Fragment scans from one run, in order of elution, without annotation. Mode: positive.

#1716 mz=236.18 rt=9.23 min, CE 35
ProductMz: 86.31 87.32 166.22
RA: 100 14 3

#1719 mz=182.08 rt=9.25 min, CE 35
ProductMz: 136.18 165.10
RA: 26 100

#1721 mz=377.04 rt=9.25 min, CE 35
ProductMz: 307.99 309.00
RA: 30 100

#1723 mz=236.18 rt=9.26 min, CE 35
ProductMz: 86.24 87.27
RA: 100 12

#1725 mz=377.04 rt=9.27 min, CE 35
ProductMz: 308.06 308.96
RA: 40 100

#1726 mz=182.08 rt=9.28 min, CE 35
ProductMz: 136.21 165.11
RA: 26 100

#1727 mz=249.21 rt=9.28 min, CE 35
ProductMz: 86.27 101.19 113.47 114.56 115.19 117.19 132.32 172.62 173.30 175.09 177.13 189.25 193.36 203.09 207.16 221.03 231.11
RA: 6 8 3 12 43 16 11 39 100 15 3 9 4 6 4 7 20

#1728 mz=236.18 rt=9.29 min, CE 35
ProductMz: 86.27 87.26 166.14
RA: 100 14 3

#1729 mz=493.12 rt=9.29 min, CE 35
ProductMz: 179.16 182.90 203.01 213.12 229.07 255.15 262.72 301.01 303.36 315.06 318.12 319.18 332.96 349.27 350.96 361.12 366.23 383.13 390.88 393.03 397.04 403.55 433.80 456.38 468.15 476.83 486.40
RA: 8 30 5 6 17 7 8 5 13 21 21 100 57 17 15 10 19 20 18 8 50 6 14 4 7 40 7

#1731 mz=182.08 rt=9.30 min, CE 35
ProductMz: 136.21 165.13
RA: 26 100

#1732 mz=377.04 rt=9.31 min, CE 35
ProductMz: 307.98 308.99
RA: 32 100

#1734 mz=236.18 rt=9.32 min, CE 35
ProductMz: 86.28 87.34 166.15
RA: 100 17 3

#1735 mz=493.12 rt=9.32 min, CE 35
ProductMz: 182.26 182.89 227.06 257.24 314.23 317.06 331.23 339.95 341.58 348.14 348.96 381.00 388.52 395.40 413.85 432.91 447.12 457.19 465.30 475.24 483.75
RA: 23 5 16 8 6 100 3 10 9 3 14 9 8 10 10 11 22 4 12 5 14

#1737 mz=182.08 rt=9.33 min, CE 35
ProductMz: 136.23 165.15
RA: 25 100

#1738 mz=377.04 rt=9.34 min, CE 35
ProductMz: 307.98 309.05
RA: 30 100

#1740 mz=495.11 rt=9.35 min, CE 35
ProductMz: 230.23 233.01 243.25 251.06 273.01 303.15 314.96 319.10 331.90 332.97 339.23 349.03 365.91 379.22 381.84 393.49 397.15 416.43 448.75 454.44 467.38 477.00
RA: 5 17 13 9 12 16 13 100 10 43 22 20 29 3 29 9 10 4 5 5 11 4

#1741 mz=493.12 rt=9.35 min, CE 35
ProductMz: 151.22 165.21 178.92 182.31 209.10 275.24 305.20 313.14 317.02 349.15 351.70 359.30 364.28 377.17 380.59 395.00 403.08 407.12 419.23 433.48 434.18 439.96 444.66 446.61 449.32 472.49 474.20 475.22
RA: 5 7 3 7 5 4 3 4 100 6 4 8 6 4 4 22 19 5 21 4 3 5 9 14 3 4 8 5

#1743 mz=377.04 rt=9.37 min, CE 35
ProductMz: 307.94 308.95
RA: 33 100

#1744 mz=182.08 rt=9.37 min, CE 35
ProductMz: 136.21 165.12
RA: 28 100

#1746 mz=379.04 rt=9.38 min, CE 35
ProductMz: 310.06 310.95
RA: 39 100

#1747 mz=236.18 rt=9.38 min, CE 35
ProductMz: 86.29 87.27
RA: 100 11

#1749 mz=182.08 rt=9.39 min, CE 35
ProductMz: 136.27 165.13
RA: 25 100

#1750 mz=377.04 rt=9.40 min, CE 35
ProductMz: 307.99 308.96
RA: 33 100

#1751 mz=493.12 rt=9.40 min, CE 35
ProductMz: 150.66 182.24 201.16 227.15 257.30 293.10 299.02 302.12 303.19 313.18 317.09 334.98 336.04 359.01 364.94 374.83 394.73 395.87 400.34 401.04 403.21 445.07 447.18 449.05 456.99 465.41 474.75 475.43
RA: 6 4 9 8 10 4 7 7 5 18 100 7 7 7 8 8 7 8 6 5 22 8 11 6 7 6 9 14

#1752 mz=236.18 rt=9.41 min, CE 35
ProductMz: 86.26 87.29
RA: 100 13

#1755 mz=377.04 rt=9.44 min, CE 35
ProductMz: 307.96 309.00
RA: 34 100

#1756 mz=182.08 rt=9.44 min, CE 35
ProductMz: 136.19 165.14
RA: 25 100

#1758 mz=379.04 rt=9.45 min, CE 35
ProductMz: 309.97 310.95
RA: 31 100

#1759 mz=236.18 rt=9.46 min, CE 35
ProductMz: 86.26 87.29
RA: 100 15

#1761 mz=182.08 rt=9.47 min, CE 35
ProductMz: 136.30 165.21
RA: 26 100

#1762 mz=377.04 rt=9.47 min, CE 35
ProductMz: 308.13 309.02
RA: 41 100

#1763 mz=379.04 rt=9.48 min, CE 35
ProductMz: 310.00 311.07
RA: 32 100

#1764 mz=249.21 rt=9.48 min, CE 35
ProductMz: 100.93 114.64 115.33 117.20 132.31 173.01 187.15 189.17 193.07 202.89 231.12 234.16
RA: 4 14 18 11 4 100 3 6 5 5 18 3

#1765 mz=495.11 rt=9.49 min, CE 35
ProductMz: 232.95 259.18 297.13 300.97 303.34 315.21 317.69 319.17 323.60 333.06 334.80 336.87 344.89 349.11 352.87 361.17 374.94 382.72 403.08 404.75 436.42 448.46 451.19 451.99 463.12 464.23 475.93 477.45
RA: 14 17 12 32 23 10 26 49 16 93 27 27 13 22 14 100 14 10 17 35 57 44 12 12 12 9 12 91

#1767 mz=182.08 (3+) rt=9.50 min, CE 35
ProductMz: 136.17 165.13
RA: 25 100

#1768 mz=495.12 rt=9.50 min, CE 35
ProductMz: 231.32 237.08 248.21 301.04 312.93 314.97 319.19 333.00 343.19 348.98 360.63 361.38 362.33 365.34 372.51 375.16 396.85 399.19 405.15 449.14
RA: 31 36 15 18 11 28 94 100 14 29 81 21 39 86 10 13 7 50 15 11

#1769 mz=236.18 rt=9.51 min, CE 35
ProductMz: 86.26 87.29
RA: 100 13

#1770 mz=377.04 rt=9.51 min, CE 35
ProductMz: 307.98 308.97
RA: 31 100

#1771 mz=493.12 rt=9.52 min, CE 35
ProductMz: 150.21 166.33 182.34 229.13 234.06 257.67 271.02 310.97 312.78 317.11 334.18 349.15 359.12 372.16 377.43 395.22 396.22 402.92 421.05 426.22 446.91 457.12 474.91 475.55 483.54
RA: 6 4 6 17 15 6 14 19 20 100 6 32 28 6 10 26 49 4 27 28 5 7 11 11 10

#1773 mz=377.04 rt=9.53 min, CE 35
ProductMz: 307.95 308.98
RA: 30 100

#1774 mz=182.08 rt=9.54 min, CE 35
ProductMz: 136.20 165.12
RA: 26 100

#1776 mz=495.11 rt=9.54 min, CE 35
ProductMz: 225.05 295.03 296.19 303.18 307.07 309.00 319.16 333.06 344.10 347.24 349.22 361.02 366.06 376.34 378.73 390.88 391.71 397.24 405.90 406.52 432.26 449.26 454.21 459.12 463.16 468.41 472.26 477.03
RA: 8 28 26 38 44 9 44 19 16 8 29 100 25 7 10 10 11 20 16 17 22 44 29 18 36 27 17 29

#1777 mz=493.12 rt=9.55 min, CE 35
ProductMz: 261.67 270.05 270.99 288.68 312.24 316.93 319.05 321.14 331.20 334.91 341.26 358.29 359.38 360.20 381.31 389.06 395.07 401.09 402.69 404.44 413.27 421.01 427.35 428.08 446.83 458.23 474.84 475.45
RA: 26 27 5 21 4 100 10 17 5 17 9 8 14 26 29 22 61 7 7 34 15 9 20 90 35 7 4 20

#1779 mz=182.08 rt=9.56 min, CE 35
ProductMz: 136.21 165.11
RA: 27 100

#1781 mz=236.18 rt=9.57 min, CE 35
ProductMz: 86.28 87.30
RA: 100 14

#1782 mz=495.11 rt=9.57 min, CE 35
ProductMz: 183.07 213.31 225.11 231.45 261.10 301.33 313.86 315.25 319.13 332.85 349.16 353.18 361.37 366.34 382.97 393.15 396.85 400.92 403.21 405.09 410.98 416.99 436.41 449.22 452.08 477.33
RA: 10 19 16 9 11 29 18 10 51 6 14 12 17 28 28 13 51 63 40 100 22 18 24 6 14 25

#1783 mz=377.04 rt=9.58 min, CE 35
ProductMz: 307.99 309.00
RA: 32 100

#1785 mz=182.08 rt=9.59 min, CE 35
ProductMz: 136.20 165.11
RA: 26 100

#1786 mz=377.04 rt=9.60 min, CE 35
ProductMz: 308.00 308.98
RA: 29 100

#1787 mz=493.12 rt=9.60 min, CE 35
ProductMz: 151.17 179.13 217.20 269.13 301.02 313.04 316.96 328.98 330.65 348.26 349.03 359.25 370.18 379.03 395.11 402.90 418.30 426.07 432.45 447.05 448.27 475.30
RA: 19 16 19 24 24 24 35 23 10 42 13 28 47 10 15 41 25 26 32 82 32 100

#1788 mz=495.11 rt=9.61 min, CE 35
ProductMz: 313.79 314.78 319.11 333.17 336.49 349.13 354.76 361.20 364.96 365.62 374.47 383.96 390.96 396.37 396.98 397.65 403.40 405.24 436.14 448.89 476.50
RA: 11 23 35 100 10 21 34 41 32 17 16 12 7 13 12 15 21 47 25 25 35

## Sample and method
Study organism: Spinacia oleracea
Mass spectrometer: LTQ-FT (Thermo Fisher Scientific)
Sample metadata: organism: Spinacia oleracea; cultivar: Kanaji; tissue: leaf
Dataset: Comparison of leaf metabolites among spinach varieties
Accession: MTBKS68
